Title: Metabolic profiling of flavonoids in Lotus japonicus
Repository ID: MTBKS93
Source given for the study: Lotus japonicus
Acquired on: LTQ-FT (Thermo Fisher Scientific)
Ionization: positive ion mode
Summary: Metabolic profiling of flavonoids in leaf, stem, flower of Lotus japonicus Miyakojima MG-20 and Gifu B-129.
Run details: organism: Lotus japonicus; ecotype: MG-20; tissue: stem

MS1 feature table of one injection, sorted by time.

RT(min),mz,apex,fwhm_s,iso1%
37.49,1124.534,4.7e3,59,-
37.53,359.131,2.2e4,13,-
37.53,689.280,1.6e4,14,-
37.53,761.258,5.5e3,14,-
37.53,561.862,5.5e3,14,-
37.58,691.224,2.1e4,26,42
37.58,281.173,5.8e3,54,-
37.58,367.565,5.5e3,95,-
37.58,367.238,4.8e3,46,-
37.63,294.264,2.2e4,56,-
37.63,726.261,1.2e4,12,-
37.63,374.548,3.3e3,37,-
37.69,280.428,1.6e4,17,39
37.69,841.236,1.4e4,21,-
37.69,758.288,1.3e4,15,-
37.69,670.235,9.1e3,19,-
37.69,305.142,8.7e3,26,-
37.74,431.630,2.0e4,20,40
37.74,460.629,1.4e4,13,-
37.74,280.426,1.3e4,17,50
37.74,431.625,1.3e4,13,-
37.74,1449.552,1.1e4,13,-
37.74,879.233,9.6e3,17,-
37.79,280.424,1.3e4,13,50
37.79,681.167,9.5e3,17,-
37.79,281.173,6.9e3,63,-
37.85,207.159,9.4e3,54,-
37.85,1101.627,8.0e3,68,-
37.85,281.171,7.2e3,153,-
37.85,203.094,6.2e3,217,-
37.91,376.032,1.7e4,17,-
37.91,380.042,3.8e3,37,-
37.97,1122.541,1.1e4,25,79
37.97,1027.273,9.8e3,27,-
38.01,304.642,2.1e4,34,-
38.01,665.283,1.3e4,29,-
38.01,374.900,1.3e4,76,-
38.01,1119.684,9.9e3,63,-
38.08,619.190,2.0e4,14,-
38.08,309.602,1.4e4,15,-
38.08,821.407,1.1e4,74,-
38.08,699.288,9.1e3,25,-
38.08,327.118,6.4e3,14,-
38.14,1121.539,2.4e4,21,-
38.14,1103.662,1.3e4,209,-
38.14,1123.568,4.4e3,38,77
38.14,561.864,4.4e3,34,-
38.20,203.095,5.6e3,21,-
38.27,624.193,2.7e4,15,-
38.27,629.148,1.6e4,19,-
38.27,756.272,1.4e4,33,-
38.27,691.224,1.2e4,23,-
38.27,380.028,7.8e3,90,-
38.27,229.141,6.8e3,63,-
38.27,374.550,5.9e3,61,-
38.27,391.278,2.8e3,37,-
38.33,378.031,2.3e4,34,-
38.46,1146.755,2.4e4,107,75
38.46,207.159,8.9e3,33,-
38.46,367.233,6.5e3,151,78
38.46,1124.781,5.5e3,43,-
38.46,562.367,3.3e3,33,-
38.52,294.264,2.0e4,33,-
38.52,713.304,1.3e4,15,-
38.52,811.396,1.1e4,70,-
38.52,559.853,5.2e3,30,-
38.58,1214.376,2.5e4,15,-
38.58,1151.550,1.4e4,19,-
38.58,578.151,1.2e4,37,-
38.58,405.710,8.5e3,104,-
38.65,775.207,1.7e4,14,-
38.65,1124.612,1.6e4,51,-
38.65,381.036,8.3e3,69,-
38.65,280.922,7.6e3,37,-
38.65,281.170,7.4e3,158,-
38.65,367.565,5.5e3,45,-
38.71,635.256,2.0e4,14,-
38.71,613.322,1.3e4,28,-
38.71,1128.375,1.2e4,19,-
38.77,333.646,2.5e4,15,-
38.77,344.639,1.6e4,11,-
38.77,683.293,1.3e4,32,-
38.77,1290.446,1.2e4,20,73
38.77,250.209,9.6e3,28,-
38.77,272.191,9.1e3,34,-
38.77,222.431,7.8e3,11,-
38.77,267.236,7.6e3,52,-
38.77,203.095,7.2e3,73,-
38.77,559.368,6.4e3,47,-
38.77,1123.551,6.1e3,30,-
38.77,295.268,5.6e3,29,-
38.81,1275.570,1.6e4,11,-
38.81,812.422,1.1e4,22,-
38.81,1113.514,9.9e3,10,-
38.81,367.235,6.0e3,115,-
38.85,629.171,2.0e4,13,35
38.85,1235.379,2.0e4,10,-
38.85,314.593,1.4e4,16,-
38.85,312.112,1.1e4,13,-
38.85,224.186,9.6e3,79,-
38.90,440.069,2.8e4,13,-
38.90,294.596,2.3e4,13,-
38.90,1215.477,2.2e4,19,78
38.90,378.029,2.1e4,29,-
38.90,312.115,2.0e4,16,-
38.90,374.565,1.9e4,11,-
38.90,853.186,1.9e4,13,-
38.90,294.594,1.5e4,16,-
38.90,645.158,1.5e4,11,-
38.90,343.175,1.3e4,17,-
38.90,563.345,7.9e3,161,-
38.90,818.914,7.7e3,31,-
38.90,1125.749,5.6e3,23,-
38.90,304.633,4.3e3,17,-
38.94,583.106,1.0e4,11,-
38.94,305.143,8.6e3,112,-
38.99,501.197,2.2e4,20,-
38.99,837.213,1.3e4,14,-
38.99,536.224,9.3e3,17,-
38.99,1123.788,8.2e3,51,62
39.03,294.264,2.1e4,27,-
39.03,840.271,1.2e4,17,-
39.10,494.748,1.5e4,25,-
39.10,245.113,1.4e4,14,-
39.10,236.601,9.8e3,14,-
39.10,490.215,5.5e3,12,-
39.14,791.208,2.6e4,14,35
39.14,785.273,2.2e4,20,-
39.14,756.271,2.2e4,10,-
39.14,473.194,1.9e4,17,-
39.14,495.176,1.9e4,19,-
39.14,245.115,1.7e4,17,-
39.14,761.227,1.6e4,10,-
39.14,250.209,1.1e4,64,-
39.14,247.592,9.5e3,12,-
39.14,247.591,8.5e3,14,-
39.14,607.189,7.5e3,10,-
39.18,675.189,9.9e3,16,-
39.23,719.291,2.7e4,16,-
39.23,885.319,2.5e4,11,-
39.23,821.248,2.4e4,16,-
39.23,689.264,1.4e4,11,-
39.23,583.106,1.3e4,14,-
39.23,538.250,1.3e4,14,-
39.23,495.251,8.6e3,22,-
39.23,298.092,7.8e3,20,-
39.23,367.238,5.2e3,35,-
39.27,989.463,2.2e4,19,52
39.27,378.029,2.0e4,14,-
39.27,440.068,2.0e4,14,-
39.27,304.638,1.5e4,267,-
39.27,615.044,1.3e4,14,-
39.27,721.217,9.3e3,16,-
39.27,667.272,9.3e3,11,-
39.27,551.341,7.1e3,93,73
39.27,810.377,4.8e3,16,-
39.27,405.713,4.3e3,17,-
39.27,720.271,4.0e3,14,-
39.31,417.038,1.6e4,19,-
39.31,816.986,7.5e3,12,-
39.31,222.433,6.0e3,11,-
39.31,377.037,4.4e3,23,-
39.36,633.400,2.4e4,24,-
39.36,294.264,2.0e4,22,-
39.36,769.269,1.9e4,15,-
39.36,711.177,1.5e4,18,-
39.36,497.200,1.5e4,12,-
39.36,765.317,1.3e4,9,-
39.36,846.243,8.4e3,12,-
39.41,377.042,2.7e4,220,-
39.41,626.800,2.6e4,18,77
39.41,615.390,1.4e4,18,-
39.41,417.870,1.3e4,12,-
39.41,417.875,1.1e4,12,-
39.41,417.880,1.1e4,12,-
39.41,637.801,9.5e3,16,-
39.41,1123.797,7.0e3,50,-
39.41,367.569,5.3e3,58,-
39.46,981.504,2.0e4,13,-
39.46,1124.612,1.7e4,72,-
39.46,812.420,9.0e3,25,-
39.52,271.185,1.7e4,22,-
39.52,207.159,8.3e3,44,-
39.64,729.282,2.6e4,14,-
39.64,733.232,2.2e4,18,-
39.64,471.090,1.6e4,14,-
39.64,619.802,1.2e4,22,-
39.68,1141.659,1.3e4,87,-
39.68,281.175,5.5e3,18,-
39.68,1120.686,3.3e3,21,-
39.74,378.030,2.2e4,14,-
39.74,853.254,1.7e4,11,-
39.74,281.171,6.3e3,98,-
39.74,1123.781,5.3e3,52,-
39.74,281.167,3.6e3,67,-
39.74,559.856,3.5e3,19,-
39.81,821.407,1.5e4,19,-
39.87,610.272,1.6e4,381,-
39.87,697.309,1.2e4,35,-
39.87,723.289,8.3e3,19,-
39.87,405.709,6.2e3,71,-
40.00,644.314,2.7e4,19,-
40.00,294.264,2.2e4,48,-
40.00,1119.685,1.1e4,64,-
40.00,569.827,4.7e3,61,-
40.06,756.272,2.6e4,15,-
40.06,378.031,2.2e4,43,-
40.06,540.947,1.8e4,34,-
40.06,811.396,1.2e4,79,-
40.06,267.236,8.4e3,54,-
40.06,380.027,8.4e3,130,-
40.06,1123.551,7.7e3,26,-
40.12,271.185,1.6e4,23,-
40.12,1101.627,9.4e3,71,-
40.12,1139.609,7.9e3,100,-
40.12,550.869,5.0e3,47,-
40.12,224.739,4.3e3,23,-
40.19,280.920,1.2e4,215,-
40.19,609.259,8.2e3,140,-
40.19,207.159,7.7e3,40,-
40.19,375.232,6.2e3,206,-
40.19,375.235,5.4e3,62,-
40.25,378.130,2.2e4,23,-
40.25,810.878,4.4e3,32,-
40.32,550.169,2.3e4,15,56
40.39,224.186,9.6e3,52,-
40.44,919.192,1.9e4,12,-
40.44,371.131,1.6e4,12,-
40.44,982.357,1.3e4,20,-
40.49,1214.377,1.3e4,25,-
40.49,947.318,1.2e4,13,-
40.49,224.555,1.2e4,12,-
40.49,1124.764,7.2e3,35,-
40.54,821.909,1.1e4,78,-
40.54,541.281,8.0e3,47,-
40.54,1123.529,6.4e3,77,-
40.54,405.708,5.5e3,115,-
40.59,1107.560,1.7e4,25,-
40.59,458.166,1.5e4,10,-
40.59,818.914,6.0e3,29,-
40.71,813.464,2.7e4,19,-
40.71,374.900,1.3e4,60,-
40.71,670.299,8.4e3,19,-
40.80,681.277,2.0e4,23,-
40.80,479.762,1.7e4,15,-
40.80,647.272,1.7e4,15,-
40.80,332.642,1.5e4,19,-
40.80,687.264,1.4e4,26,-
40.80,681.305,8.3e3,19,-
40.86,570.325,1.9e4,19,-
40.86,1125.751,3.7e3,38,-
40.90,304.643,1.5e4,37,-
40.90,1123.552,6.1e3,37,-
40.90,280.925,4.8e3,33,-
40.90,270.141,4.2e3,62,-
40.96,1325.540,1.2e4,23,-
40.96,563.349,5.3e3,29,-
40.96,224.735,5.2e3,73,-
40.96,551.846,4.8e3,38,-
41.03,207.159,1.2e4,22,-
41.03,250.209,8.5e3,25,-
41.03,229.141,7.7e3,138,-
41.09,1087.682,8.4e3,23,-
41.09,382.030,6.8e3,19,-
41.09,1121.578,4.9e3,19,-
41.15,376.033,2.2e4,40,-
41.15,569.826,4.5e3,27,-
41.22,272.191,1.2e4,127,-
41.22,552.354,9.8e3,53,-
41.22,1123.519,6.9e3,38,-
41.22,1102.627,6.2e3,53,-
41.28,540.235,2.2e4,15,-
41.28,641.281,1.9e4,15,-
41.28,476.250,1.6e4,15,-
41.28,719.291,1.5e4,15,-
41.28,224.186,1.0e4,57,-
41.28,551.343,6.5e3,122,-
41.28,270.138,5.0e3,126,-
41.28,713.305,4.3e3,23,-
41.28,559.370,3.3e3,34,-
41.34,519.208,2.8e4,15,-
41.34,541.190,2.2e4,15,-
41.34,1347.588,2.0e4,23,55
41.34,805.293,1.8e4,15,-
41.34,697.292,1.0e4,11,-
41.34,203.095,6.4e3,42,-
41.34,348.655,4.7e3,19,-
41.41,551.855,1.9e4,56,-
41.41,1140.613,6.1e3,42,-
41.41,559.354,6.0e3,144,-
41.41,1120.563,4.7e3,27,-
41.41,1146.710,4.4e3,45,-
41.47,771.214,2.0e4,15,-
41.47,563.353,3.4e3,23,-
41.53,378.031,2.6e4,61,-
41.53,405.208,1.9e4,161,-
41.53,990.529,7.9e3,30,-
41.53,617.405,7.4e3,15,-
41.60,207.159,9.0e3,26,-
41.60,367.238,6.2e3,38,-
41.60,611.233,5.8e3,19,-
41.60,1123.823,3.9e3,53,-
41.66,381.036,9.5e3,130,-
41.66,562.313,2.8e3,34,-
41.72,304.641,2.6e4,227,37
41.72,727.320,2.1e4,15,-
41.72,855.269,1.5e4,15,-
41.72,1237.399,1.1e4,23,-
41.72,815.254,5.2e3,23,-
41.72,252.217,3.7e3,34,-
41.72,1123.454,3.4e3,31,-
41.79,815.278,2.7e4,23,48
41.79,705.237,2.6e4,15,-
41.79,850.314,2.1e4,15,39
41.79,718.254,1.9e4,15,-
41.79,1103.663,1.1e4,96,-
41.79,589.192,7.5e3,34,-
41.85,405.208,1.9e4,82,38
41.85,224.734,5.6e3,89,-
41.91,1043.397,2.3e4,38,-
41.91,797.281,1.6e4,27,-
41.91,271.185,1.5e4,15,-
41.91,367.230,6.3e3,103,-
41.91,1124.796,4.9e3,93,-
41.98,959.334,1.2e4,27,-
41.98,1375.615,1.0e4,20,-
41.98,280.921,9.9e3,26,-
41.98,613.247,8.4e3,17,-
41.98,1007.320,6.1e3,27,-
41.98,503.679,5.7e3,21,-
42.04,612.191,2.8e4,16,-
42.04,559.363,1.2e4,174,-
42.04,676.819,1.1e4,17,-
42.04,812.421,9.2e3,141,-
42.04,827.291,7.8e3,31,-
42.04,281.170,7.5e3,20,-
42.10,374.900,1.7e4,277,-
42.10,1123.779,8.7e3,160,44
42.10,559.353,6.5e3,29,-
42.10,810.878,4.1e3,38,-
42.15,1044.400,8.8e3,27,-
42.15,380.028,8.1e3,47,-
42.15,308.001,7.4e3,23,-
42.15,1101.757,5.7e3,58,-
42.19,1147.758,1.7e4,182,-
42.24,695.293,2.5e4,19,30
42.24,811.282,7.9e3,35,-
42.24,815.293,7.0e3,23,-
42.24,252.217,5.1e3,66,-
42.30,367.564,5.1e3,189,-
42.30,540.937,4.6e3,27,-
42.30,374.550,4.2e3,104,-
42.36,419.098,2.4e4,11,-
42.36,540.613,2.2e4,103,-
42.36,570.828,1.2e4,47,-
42.43,378.031,2.5e4,35,-
42.43,1148.760,8.4e3,81,-
42.43,270.141,5.7e3,109,-
42.43,378.026,5.1e3,80,-
42.43,270.137,3.9e3,18,-
42.49,818.915,9.4e3,73,-
42.55,540.947,1.6e4,84,-
42.55,535.109,1.1e4,20,-
42.55,786.245,8.0e3,16,-
42.55,561.868,6.0e3,68,-
42.55,559.870,5.2e3,35,-
42.63,471.347,2.3e4,16,-
42.63,653.275,2.0e4,16,-
42.63,1121.537,1.9e4,33,50
42.63,633.789,1.9e4,16,65
42.63,486.751,1.8e4,12,44
42.63,224.185,1.1e4,51,-
42.63,1135.511,1.0e4,22,-
42.63,989.496,8.4e3,56,-
42.63,1102.627,5.1e3,79,-
42.70,627.312,1.3e4,11,-
42.70,679.224,1.1e4,45,-
42.70,266.230,1.1e4,33,-
42.70,626.800,9.3e3,11,-
42.70,811.449,8.5e3,20,-
42.70,894.348,5.1e3,17,-
42.76,899.332,2.1e4,14,-
42.76,675.190,1.9e4,14,-
42.76,207.159,7.3e3,48,-
42.76,367.234,5.8e3,194,84
42.82,367.238,5.5e3,95,88
42.87,618.802,2.1e4,17,74
42.87,599.395,1.6e4,13,-
42.87,224.186,1.4e4,60,-
42.87,965.509,1.2e4,13,-
42.87,797.468,1.2e4,21,-
42.87,412.543,1.1e4,17,58
42.87,250.209,8.9e3,31,-
42.87,412.873,8.3e3,17,-
42.87,405.462,7.4e3,27,-
42.87,207.159,6.4e3,41,-
42.87,471.760,4.9e3,13,-
42.87,1124.538,4.5e3,37,-
42.92,1091.564,2.5e4,17,-
42.92,638.288,1.4e4,14,-
